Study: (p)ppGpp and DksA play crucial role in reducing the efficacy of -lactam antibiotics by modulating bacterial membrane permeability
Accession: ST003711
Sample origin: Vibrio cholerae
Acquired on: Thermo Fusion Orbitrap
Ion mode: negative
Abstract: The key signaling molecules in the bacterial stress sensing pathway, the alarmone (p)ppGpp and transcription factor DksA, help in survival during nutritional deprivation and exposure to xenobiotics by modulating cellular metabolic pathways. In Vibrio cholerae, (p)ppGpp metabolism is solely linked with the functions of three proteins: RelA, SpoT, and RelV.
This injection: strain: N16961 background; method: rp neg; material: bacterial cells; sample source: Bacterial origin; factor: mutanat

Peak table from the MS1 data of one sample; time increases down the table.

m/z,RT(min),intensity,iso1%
408.887,5.36,3.4e3,-
217.850,5.36,3.3e3,-
155.035,5.36,2.9e3,-
783.819,5.39,1.2e4,-
330.204,5.39,7.2e3,-
257.955,5.39,4.7e3,-
184.950,5.39,3.8e3,-
317.951,5.39,3.7e3,-
403.879,5.39,3.4e3,-
90.993,5.42,1.9e4,-
174.828,5.42,4.3e3,-
88.012,5.42,3.4e3,-
172.941,5.42,2.8e3,-
227.104,5.45,3.4e4,-
117.019,5.45,3.0e4,-
309.084,5.45,1.7e4,-
144.943,5.45,4.9e3,-
91.014,5.48,1.7e4,-
88.004,5.48,1.3e4,-
76.988,5.48,4.4e3,-
76.012,5.48,3.8e3,-
650.869,5.48,3.8e3,-
306.938,5.51,1.7e4,-
181.051,5.51,1.5e4,-
384.042,5.51,6.7e3,-
90.774,5.51,5.8e3,-
367.052,5.51,4.5e3,-
220.845,5.51,3.1e3,-
162.893,5.51,3.0e3,-
387.877,5.51,2.7e3,-
748.195,5.54,1.4e4,-
114.990,5.54,7.9e3,-
219.087,5.54,4.8e3,-
74.025,5.54,3.4e3,-
170.833,5.57,2.1e4,-
558.055,5.57,1.4e4,-
136.863,5.57,9.9e3,-
328.188,5.57,7.5e3,-
327.859,5.57,6.4e3,-
270.971,5.57,4.4e3,-
146.983,5.57,3.5e3,-
92.008,5.60,1.0e4,-
91.235,5.60,6.6e3,-
193.035,5.60,5.0e3,-
222.950,5.60,4.2e3,-
130.957,5.60,3.7e3,-
212.995,5.60,3.5e3,-
146.046,5.60,3.5e3,-
356.920,5.60,3.1e3,-
90.995,5.63,1.1e4,-
196.005,5.63,9.6e3,-
188.933,5.63,7.5e3,-
147.970,5.63,4.8e3,-
232.935,5.63,4.3e3,-
598.854,5.63,4.3e3,-
139.040,5.63,4.2e3,-
345.894,5.63,2.9e3,-
134.047,5.66,3.5e4,-
297.016,5.66,9.1e3,-
172.007,5.66,7.7e3,-
88.988,5.66,4.3e3,-
102.933,5.66,3.3e3,-
480.887,5.66,3.1e3,-
269.838,5.66,3.0e3,-
130.944,5.69,2.9e4,-
141.019,5.69,4.5e3,-
235.909,5.69,3.5e3,-
306.924,5.69,3.4e3,-
211.915,5.69,2.5e3,-
158.082,5.72,1.4e4,-
786.396,5.72,4.4e3,-
317.951,5.72,3.8e3,-
417.900,5.72,3.7e3,-
151.040,5.72,3.6e3,-
211.918,5.75,8.6e3,-
365.889,5.75,5.1e3,-
143.108,5.75,3.5e3,-
375.844,5.75,3.0e3,-
159.982,5.75,2.8e3,-
297.901,5.78,3.7e3,-
279.867,5.78,3.6e3,-
281.854,5.78,3.5e3,-
498.916,5.78,2.9e3,-
394.530,5.81,2.6e4,-
808.077,5.81,2.2e4,-
443.866,5.81,1.0e4,-
392.868,5.81,6.3e3,-
324.881,5.81,6.1e3,-
383.052,5.81,3.8e3,-
222.950,5.81,3.7e3,-
164.035,5.81,3.7e3,-
184.950,5.81,3.4e3,-
82.972,5.84,3.5e4,-
472.241,5.84,9.9e3,-
357.873,5.84,3.7e3,-
185.866,5.84,3.0e3,-
607.157,5.84,2.4e3,-
100.933,5.87,3.1e4,-
262.912,5.87,4.1e3,-
528.843,5.87,4.0e3,-
219.863,5.87,3.3e3,-
224.909,5.90,4.3e3,-
133.014,5.90,4.0e3,-
403.879,5.90,3.7e3,-
233.004,5.90,3.4e3,-
508.877,5.90,3.2e3,-
548.874,5.90,3.0e3,-
177.957,5.93,1.3e4,-
357.251,5.93,1.1e4,-
273.034,5.93,7.4e3,-
114.990,5.93,6.9e3,-
113.061,5.93,6.4e3,-
507.876,5.93,5.3e3,-
438.874,5.93,4.2e3,-
112.999,5.95,1.4e4,-
145.942,5.95,4.7e3,-
456.862,5.95,4.4e3,-
440.890,5.95,4.3e3,-
554.891,5.95,4.0e3,-
125.024,5.95,3.4e3,-
435.906,5.95,3.4e3,-
536.884,5.95,2.9e3,-
207.919,5.98,1.7e4,-
182.046,5.98,1.4e4,-
200.998,5.98,4.3e3,-
191.931,5.98,3.9e3,-
511.853,6.01,6.0e3,-
617.226,6.01,3.8e3,-
292.909,6.01,3.4e3,-
230.900,6.01,3.0e3,-
254.927,6.01,2.7e3,-
122.894,6.01,2.6e3,-
139.076,6.04,2.4e4,-
259.130,6.04,1.8e4,-
315.878,6.04,4.0e3,-
317.007,6.04,3.6e3,-
324.943,6.04,3.4e3,-
211.915,6.04,3.1e3,-
314.209,6.07,2.8e4,-
806.133,6.07,2.2e4,-
222.950,6.07,5.1e3,-
468.897,6.07,4.2e3,-
76.012,6.07,3.1e3,-
136.863,6.10,7.9e3,-
167.837,6.10,5.6e3,-
164.947,6.10,4.1e3,-
250.995,6.10,3.8e3,-
218.963,6.10,2.8e3,-
123.009,6.13,7.5e3,-
219.952,6.13,6.6e3,-
174.829,6.13,5.7e3,-
388.891,6.13,5.7e3,-
325.901,6.13,4.4e3,-
361.872,6.13,4.1e3,-
90.774,6.13,3.9e3,-
213.915,6.13,3.3e3,-
578.869,6.13,3.2e3,-
199.887,6.13,3.0e3,-
172.941,6.13,2.6e3,-
233.861,6.16,4.6e3,-
181.977,6.16,4.4e3,-
146.987,6.16,4.3e3,-
269.213,6.16,4.1e3,-
142.992,6.16,3.7e3,-
73.029,6.19,4.6e3,-
456.879,6.19,4.3e3,-
364.878,6.19,4.1e3,-
403.556,6.19,3.8e3,-
104.954,6.22,2.8e4,-
90.993,6.22,1.8e4,-
91.014,6.22,1.8e4,-
150.947,6.22,5.0e3,-
547.857,6.22,4.9e3,-
576.864,6.22,4.6e3,-
302.991,6.22,4.5e3,-
307.896,6.22,4.3e3,-
144.943,6.22,4.2e3,-
177.040,6.22,3.8e3,-
206.922,6.22,2.8e3,-
598.161,6.25,3.6e4,52
100.933,6.25,3.5e4,-
817.395,6.25,1.4e4,-
198.936,6.25,5.3e3,-
201.077,6.25,5.2e3,-
118.992,6.25,4.6e3,-
222.949,6.25,4.4e3,-
272.912,6.25,3.6e3,-
298.942,6.28,6.9e3,-
201.889,6.28,5.6e3,-
115.015,6.28,4.3e3,-
303.896,6.28,3.5e3,-
181.947,6.28,3.4e3,-
196.945,6.28,3.1e3,-
182.897,6.31,5.7e3,-
216.877,6.31,3.3e3,-
524.849,6.31,3.1e3,-
201.113,6.31,3.1e3,-
275.919,6.31,3.0e3,-
420.841,6.31,3.0e3,-
427.220,6.34,8.9e3,-
